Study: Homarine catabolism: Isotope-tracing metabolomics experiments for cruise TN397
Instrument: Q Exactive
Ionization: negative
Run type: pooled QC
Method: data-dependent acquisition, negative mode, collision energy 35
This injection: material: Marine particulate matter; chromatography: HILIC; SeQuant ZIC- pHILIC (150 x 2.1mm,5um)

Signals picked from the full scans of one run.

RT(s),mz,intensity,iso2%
1215,61.1150,1.2e5,-
1215,82.0286,3.8e5,-
1216,89.0133,1.2e5,-
1217,82.0399,4.0e5,-
1217,81.0446,3.7e5,-
1217,80.9640,3.6e5,-
1217,122.0349,3.1e5,-
1217,121.0285,1.3e5,-
1218,98.9656,3.4e5,-
1218,122.0349,3.0e5,-
1219,112.9981,9.2e4,-
1219,98.9657,3.2e5,-
1220,61.0005,2.0e5,-
1220,81.0446,3.8e5,-
1220,87.0439,1.8e5,-
1220,93.0334,1.6e5,-
1222,86.0235,3.3e5,-
1222,122.0349,3.2e5,-
1222,107.0239,1.8e5,-
1225,81.0446,4.3e5,-
1225,86.0235,3.9e5,-
1225,122.0349,3.3e5,-
1225,95.0239,3.3e5,-
1226,80.9640,3.6e5,-
1228,81.0446,3.9e5,-
1228,61.0171,3.9e5,-
1229,61.1149,1.1e5,-
1230,82.0286,4.4e5,-
1230,111.0552,2.1e5,-
1230,61.0165,4.9e5,-
1230,122.0348,2.3e5,-
1231,76.9901,4.1e5,-
1232,61.0013,1.0e5,-
1233,122.0349,3.1e5,-
1234,98.9657,3.7e5,-
1234,61.0172,1.9e5,-
1235,96.9589,4.5e5,-
1235,80.9640,3.6e5,-
1236,131.0353,2.8e5,-
1236,99.0188,2.4e5,-
1236,132.0557,5.7e5,-
1236,105.0447,3.5e5,-
1236,118.0400,2.3e5,-
1236,121.0397,1.7e5,-
1236,147.0667,1.4e5,-
1237,81.0446,4.3e5,-
1237,122.0349,3.9e5,-
1237,107.0239,2.6e5,-
1238,114.0185,1.2e5,-
1238,122.0349,3.4e5,-
1238,124.0506,2.6e5,-
1239,61.0164,3.1e5,-
1239,61.1150,1.4e5,-
1239,80.9640,3.7e5,-
1239,61.0173,3.0e5,-
1239,91.0209,1.6e5,-
1240,76.9901,4.1e5,-
1241,81.0446,3.8e5,-
1241,122.0349,2.9e5,-
1242,61.0165,3.0e5,-
1243,61.0166,5.9e5,3
1244,61.0173,5.1e5,4
1244,122.0349,3.3e5,-
1244,105.0447,3.2e5,-
1244,98.9657,2.6e5,-
1244,101.0233,1.0e5,-
1244,98.9657,2.8e5,-
1245,90.0086,2.7e5,-
1245,111.0552,2.1e5,-
1245,132.0557,6.1e5,-
1245,105.0447,3.8e5,-
1245,120.0556,3.4e5,-
1245,130.0400,2.4e5,-
1245,61.1150,1.9e5,-
1245,94.0286,1.2e5,-
1245,61.9959,2.5e5,-
1245,119.0240,1.1e5,-
1246,81.0446,4.1e5,-
1246,122.0349,4.0e5,-
1246,136.0506,3.9e5,-
1246,95.0239,3.5e5,-
1246,107.0239,2.7e5,-
1246,97.0395,2.7e5,-
1246,93.0082,2.4e5,-
1246,140.0456,1.2e5,-
1246,61.0015,1.1e5,-
1246,133.0397,9.2e4,-
1246,125.0346,1.6e5,-
1246,122.0349,3.8e5,-
1247,61.0005,2.2e5,-
1248,98.9657,3.0e5,-
1249,93.0334,1.8e5,-
1250,122.0349,3.1e5,-
1251,61.0166,3.6e5,-
1251,136.0506,3.2e5,-
1252,96.9589,5.1e5,-
1252,81.0446,3.8e5,-
1252,95.0239,3.1e5,-
1252,122.0349,3.1e5,-
1252,99.0188,2.3e5,-
1253,61.0171,3.4e5,-
1253,97.0395,2.4e5,-
1253,76.9901,4.2e5,-
1253,132.9833,5.4e5,-
1253,134.9809,1.7e5,-
1255,122.0349,3.1e5,-
1257,61.0167,3.4e5,-
1257,76.9901,4.2e5,-
1257,122.0349,3.5e5,-
1258,93.0334,1.7e5,-
1258,111.0553,2.1e5,-
1258,61.1151,1.3e5,-
1261,96.9589,4.3e5,-
1262,80.9640,3.8e5,-
1262,61.0166,3.1e5,-
1262,122.0349,3.6e5,-
1262,112.9981,9.6e4,-
1264,115.0390,1.1e5,-
1264,122.0349,3.3e5,-
1265,98.9657,3.0e5,-
1265,61.0170,3.7e5,-
1266,97.0396,2.5e5,-
1267,96.9589,3.8e5,-
1267,61.0175,1.5e5,-
1268,75.9934,3.7e5,-
1268,122.0349,3.4e5,-
1268,82.0399,4.4e5,-
1269,93.0083,2.4e5,-
1269,61.0014,1.2e5,-
1270,99.0188,2.2e5,-
1270,94.9919,9.6e4,-
1271,122.0349,3.4e5,-
1271,80.9640,3.7e5,-
1271,93.0334,1.8e5,-
1272,82.0399,4.9e5,-
1272,82.0286,4.6e5,-
1272,124.0506,2.8e5,-
1272,107.0239,2.8e5,-
1272,97.0396,2.6e5,-
1272,121.0397,1.8e5,-
1273,98.0236,2.6e5,-
1273,76.9868,2.5e5,-
1273,110.0429,9.1e4,-
1273,95.0239,3.6e5,-
1274,122.0349,3.8e5,-
1274,105.0447,3.6e5,-
1274,125.0346,1.5e5,-
1276,76.9901,4.0e5,-
1276,80.9640,3.7e5,-
1277,132.0557,6.2e5,-
1277,82.0286,4.9e5,-
1277,136.0506,4.3e5,-
1277,122.0349,4.3e5,-
1277,95.0239,3.4e5,-
1277,134.0350,3.3e5,-
1277,131.0353,3.3e5,-
1277,118.0400,2.8e5,-
1277,107.0240,2.7e5,-
1277,130.0401,2.5e5,-
1277,99.0188,2.4e5,-
1277,121.0397,2.0e5,-
1277,144.0558,1.1e5,-
1277,90.0086,2.9e5,-
1277,75.0075,1.9e5,-
1278,98.0236,2.5e5,-
1278,61.0011,1.3e5,-
1278,80.9640,3.6e5,-
1279,111.0553,2.4e5,-
1279,98.9657,2.7e5,-
1279,105.0447,3.3e5,-
1280,81.0446,4.2e5,-
1280,80.9640,3.7e5,-
1280,122.0349,3.7e5,-
1280,61.0006,2.1e5,-
1280,61.0171,5.2e5,-
1280,61.1150,1.3e5,-
1281,80.9640,3.5e5,-
1281,93.0334,1.7e5,-
1281,82.0286,4.5e5,-
1282,86.0236,4.2e5,-
1282,122.0349,3.4e5,-
1282,80.9640,4.1e5,-
1282,61.0175,2.0e5,-
1283,61.0019,9.3e4,-
1284,80.9640,3.6e5,-
1285,122.0349,3.6e5,-
1285,82.0286,4.3e5,-
1285,95.0239,3.3e5,-
1285,121.0285,1.4e5,-
1286,61.0166,5.4e5,-
1286,122.0349,3.4e5,-
1287,98.9657,2.7e5,-
1287,76.9901,4.0e5,-
1287,61.0174,3.0e5,-
1288,99.0188,2.3e5,-
1288,96.9590,5.2e5,-
1288,122.0349,3.9e5,-
1288,80.9640,3.7e5,-
1289,87.0440,1.8e5,-
1289,94.9919,1.1e5,-
